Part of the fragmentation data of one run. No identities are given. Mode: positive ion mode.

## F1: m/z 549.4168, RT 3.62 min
549.4146 100
540.9018 27
489.2514 17
317.1047 7
541.4030 6
133.0854 6
177.1111 4
89.0605 4
406.2518 3
221.1391 2
547.3260 2
414.7616 2
532.3911 2
377.1250 2

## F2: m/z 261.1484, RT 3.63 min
98.9737 100
140.0006 45
99.9788 35
158.9948 32
141.0028 31
226.1473 26
226.1766 26
160.0019 25
201.0308 16
159.0331 14
160.0307 7
160.0410 7

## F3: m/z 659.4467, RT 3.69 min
301.1397 100
642.5012 11
381.3011 10
465.2155 6
624.4480 5
599.1976 4

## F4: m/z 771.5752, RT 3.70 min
413.2651 100
771.5845 29
753.5033 5
630.4894 4

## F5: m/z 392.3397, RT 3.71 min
149.0230 100
150.0260 52
167.0337 13
392.3368 8
280.1625 8
168.0372 6
279.1575 4

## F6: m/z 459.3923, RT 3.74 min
459.3885 100
59.0625 43
301.1429 40
69.0458 26
442.3315 12
424.3906 7
441.3549 6
392.3408 5
88.1131 5
410.3315 5
442.3781 5
378.3105 4
399.3110 4
391.2730 3

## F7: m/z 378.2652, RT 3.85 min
100.1123 100
378.2624 90
361.3263 38
257.9673 25
256.9642 22
123.1140 20
149.0254 14
81.0676 14
83.0839 13
262.0391 13
361.1915 13
253.1580 12
295.1250 10
295.1772 10

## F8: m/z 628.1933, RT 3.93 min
371.1031 100
628.1984 81
355.0701 70
445.1221 26
223.0630 26
453.3616 23
341.0194 21
281.0490 18
429.0884 18
266.9976 14
297.0768 12
207.0317 11
593.1485 9
611.4429 8

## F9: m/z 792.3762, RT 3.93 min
775.3543 100
792.3790 20
697.3137 8
657.2828 7

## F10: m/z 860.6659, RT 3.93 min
860.6635 100
843.6380 5
842.5037 2
842.5751 2
843.6816 2
657.4911 2
309.1959 1
675.4888 1
843.5955 1
184.0753 1
133.0850 1
843.6686 1
639.5153 1
591.3528 1

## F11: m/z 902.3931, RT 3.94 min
885.3651 100
886.3629 17
767.2869 14
902.3936 12
807.3181 11
689.2398 6
649.2092 5
887.3201 5

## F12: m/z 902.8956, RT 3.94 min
886.3679 100
885.3651 53
768.2921 8
808.3241 7
767.2895 6
887.3705 5
807.3215 4

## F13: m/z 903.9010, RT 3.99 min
887.3718 100
886.3698 58
885.3677 10
888.3752 8
769.2957 7
768.2918 6
809.3267 6
808.3241 4

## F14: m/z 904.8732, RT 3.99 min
888.3754 100
887.3733 45
885.3669 26
886.3697 11
904.8712 7
769.2955 5
770.2989 4

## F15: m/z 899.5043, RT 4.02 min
891.3759 100
892.3726 53
639.5038 22
890.3981 19
899.5107 13
891.4375 10
885.3632 10
886.3483 8
885.3989 7
892.4076 5
891.3234 5
888.4020 5
885.3044 5

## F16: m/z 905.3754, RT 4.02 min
888.3757 100
886.3698 10
885.3682 9
887.3724 6
770.2972 5
810.3295 4

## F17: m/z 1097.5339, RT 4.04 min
885.3665 100
886.3724 31
902.3875 23

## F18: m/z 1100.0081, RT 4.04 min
907.3478 100
885.3665 99
886.3691 31
908.3540 25
1100.0067 16
902.3983 12
904.8678 11
905.3760 10
887.3772 8
888.3732 7
903.4091 4

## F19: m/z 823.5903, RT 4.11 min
823.5950 100
764.5192 13
640.5291 10
256.2641 2
184.0747 2
805.5568 2
820.9728 1

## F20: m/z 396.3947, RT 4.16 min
59.0616 100
396.3937 88
379.2739 6

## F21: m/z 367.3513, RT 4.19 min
88.1121 100
89.1159 37
322.3097 10

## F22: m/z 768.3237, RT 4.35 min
751.2917 100
768.3137 17
709.4401 6
633.2023 6
627.5416 5
750.5275 5

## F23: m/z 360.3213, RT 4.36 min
360.3228 100
163.0741 30
301.1406 11
105.0339 6
343.1468 3
343.1013 3
343.3319 2
214.9494 2
343.1641 2
268.3057 2
325.2172 2

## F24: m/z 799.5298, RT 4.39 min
781.5554 100
391.2856 46
392.2865 43
184.0724 19
149.0228 15
740.5161 8
279.1568 6
167.0325 4
640.4991 4

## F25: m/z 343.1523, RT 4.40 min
302.1425 100
163.0730 22
301.1362 17
343.1532 9
326.3105 8
88.1110 6
285.1685 6
105.0340 5
327.0721 5
325.2177 5
256.1674 5

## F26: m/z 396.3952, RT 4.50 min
59.0623 100
396.3935 94
379.3643 5

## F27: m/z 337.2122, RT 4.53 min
59.0626 100
337.2124 66

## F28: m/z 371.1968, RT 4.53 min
371.1984 100
59.0623 62
129.0534 54
354.3433 32
268.9843 25
259.1963 19
111.0419 17
147.0639 14
336.3219 13
354.3061 11
71.0884 11
101.0611 10
88.1139 7
326.9278 6

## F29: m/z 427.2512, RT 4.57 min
427.2499 100
179.0002 20
164.9843 12
247.0625 11
261.0775 4
194.9954 3
410.4041 3
329.1390 1
105.0273 1
409.3671 1
162.9691 1
410.2124 1
410.2953 1
180.9746 1

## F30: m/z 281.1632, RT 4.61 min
151.0283 100
150.0262 85
149.0234 62
281.1638 23
207.0896 17
206.0888 8
205.0876 5
121.0288 5
122.0323 5
123.0342 4

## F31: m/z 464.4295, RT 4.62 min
429.2500 100
464.4265 59
447.4028 57
423.3232 42
74.0987 29
180.9975 17
419.3193 12
88.1144 11
404.2807 10
133.0856 7
149.0222 7
341.0222 7
177.1152 6
343.0262 6

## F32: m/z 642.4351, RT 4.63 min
642.4432 100
505.3513 79
625.4024 32
487.3318 24
385.2856 20
467.3653 17
369.2309 14
239.2340 14
625.4225 11
385.2992 8
625.4432 7
625.5193 7
467.3872 5
607.5067 3

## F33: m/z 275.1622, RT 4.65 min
128.9539 100
256.9707 63
257.1389 63
240.1468 61
187.0652 40
154.9790 37
59.0637 23
113.9464 21
154.9702 18
240.2179 15
135.1106 11

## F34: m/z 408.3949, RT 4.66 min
149.0225 100
391.2847 60
167.0331 13
279.1573 10

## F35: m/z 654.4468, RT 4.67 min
654.4487 100
325.2144 65
487.3352 18
269.1502 13
337.2197 12
431.2480 11
431.2696 10
175.1075 9
375.1950 8
581.3729 7
423.4098 6
637.4244 6
59.0604 6
539.5001 4

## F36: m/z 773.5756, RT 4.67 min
773.5773 100
714.5034 26
590.5121 24

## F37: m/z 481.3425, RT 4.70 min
481.3382 100
167.9895 11
440.3238 10
88.1150 7
59.0625 7
449.4264 4
440.3022 4
168.9858 3
413.2601 2
89.1146 2
132.1372 1
423.3272 1

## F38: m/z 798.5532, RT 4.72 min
798.5609 100
391.2821 55
780.5566 32
149.0224 12
184.0727 9
279.1615 5
299.2539 3
739.5011 3
639.5024 3
167.0297 3
385.2644 2
615.4906 2
739.4743 2

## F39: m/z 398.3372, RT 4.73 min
398.3380 100
381.3706 92
381.3372 10
363.3270 8
338.3528 6
349.3005 5
338.3352 5
123.1208 4

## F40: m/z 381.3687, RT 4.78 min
102.1281 100
103.1313 44
149.0213 9
364.3181 8
260.9512 6
103.0846 6
323.2717 6
339.1738 5
88.1132 5
238.1147 5
280.1609 4

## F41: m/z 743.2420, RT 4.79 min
743.2395 100
725.5122 24
725.4828 16
413.2633 11
628.5259 11
602.4981 11
517.4765 10
584.4696 10
465.3914 10
59.0633 8
708.5124 8
602.4742 7
560.4856 6
353.2790 6

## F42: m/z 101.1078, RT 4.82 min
101.1071 100
59.0618 51
60.0463 15
84.0867 6
60.0867 3

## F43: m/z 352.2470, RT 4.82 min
352.2505 100
74.0980 97
335.2863 8
270.2806 8
59.0618 8
127.0855 7
279.0827 6
267.1657 5
128.9521 4

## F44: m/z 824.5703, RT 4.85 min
824.5688 100
325.2712 51
385.2710 43
807.5097 18
806.5627 17
184.0726 9
789.4968 6
765.4964 4

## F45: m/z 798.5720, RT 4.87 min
391.2817 100
780.5521 60
184.0724 23
149.0222 18
279.1577 7
520.4866 7
167.0346 7
519.4897 4
408.3065 4

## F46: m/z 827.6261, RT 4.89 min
827.6257 100
768.5497 14
644.5571 12
256.2629 2
184.0725 2
809.5809 1
391.2835 1
392.2885 1
420.3160 1

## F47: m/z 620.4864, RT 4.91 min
620.4928 100
602.4698 22
366.2709 21
348.2553 20
525.2148 10
603.4734 9
560.4807 8
533.3450 7
555.2709 6
584.4525 6
602.4999 5
309.2457 5
560.4572 3
555.2498 3

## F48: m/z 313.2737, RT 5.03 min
149.0230 100
91.0546 81
313.2738 37
205.0850 31
121.0263 5

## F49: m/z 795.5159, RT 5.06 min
517.4725 100
795.5225 99
313.2741 66
385.2725 32
737.4849 8
737.5192 7
623.5187 6
737.5465 6
610.5110 6
777.5024 4

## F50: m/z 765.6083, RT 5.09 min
340.2935 100
339.2901 95
311.2583 93
312.2616 80
748.5215 61
730.5096 21
576.5049 10
712.5000 5

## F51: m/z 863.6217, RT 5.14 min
805.5642 100
863.6298 68
805.5969 50
846.5420 22
363.2890 16
364.2929 12
674.5197 10
361.2745 10
386.2740 9
362.2833 8
385.2768 7
387.2912 7
184.0704 7
828.5346 6

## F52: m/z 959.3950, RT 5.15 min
959.4042 100
519.4849 13
899.4517 6
897.4464 2
534.4319 2
901.6563 2
59.0648 1
59.0592 1
899.3776 1

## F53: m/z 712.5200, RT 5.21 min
523.4714 100
712.5208 88
184.0723 15
695.4843 9

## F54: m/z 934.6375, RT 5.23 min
934.6418 100
749.4219 21
527.2998 11
693.3648 10
805.4890 8
731.4123 8
637.3028 7
581.2385 7
415.1767 5
471.2379 4
675.3600 3
619.2927 3
563.2211 3
583.3609 3

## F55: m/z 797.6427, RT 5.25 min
339.2888 100
361.2728 59
519.4868 50
779.5215 10
625.5174 5

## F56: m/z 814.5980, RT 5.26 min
339.2883 100
361.2727 70
797.5318 34
779.5207 12
625.5176 5

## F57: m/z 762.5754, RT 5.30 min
704.5206 100
762.5734 22
184.0723 16

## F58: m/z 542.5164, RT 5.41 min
542.5112 100
507.3367 14
212.2370 10
225.0070 5
253.0362 4
495.3105 3
450.4732 2
475.3939 2
222.9924 2
235.0287 2
461.4039 1
240.2362 1
525.4655 1
475.4306 1

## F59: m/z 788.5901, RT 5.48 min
730.5381 100
599.5032 59
788.5827 23
184.0735 14
771.5136 6

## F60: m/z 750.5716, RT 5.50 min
692.5213 100
750.5637 32
184.0715 16
339.2885 4
565.5106 4
340.2927 4

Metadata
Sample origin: Mus musculus
This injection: material: macrophages; genotype: RAGE knockout; method: QTOF positive mode; treatment: adipocyte conditioned medium, palmitate + oleate
Project: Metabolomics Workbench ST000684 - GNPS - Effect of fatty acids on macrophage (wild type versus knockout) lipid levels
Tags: Metabolomics Workbench, ST000684, MS analysis
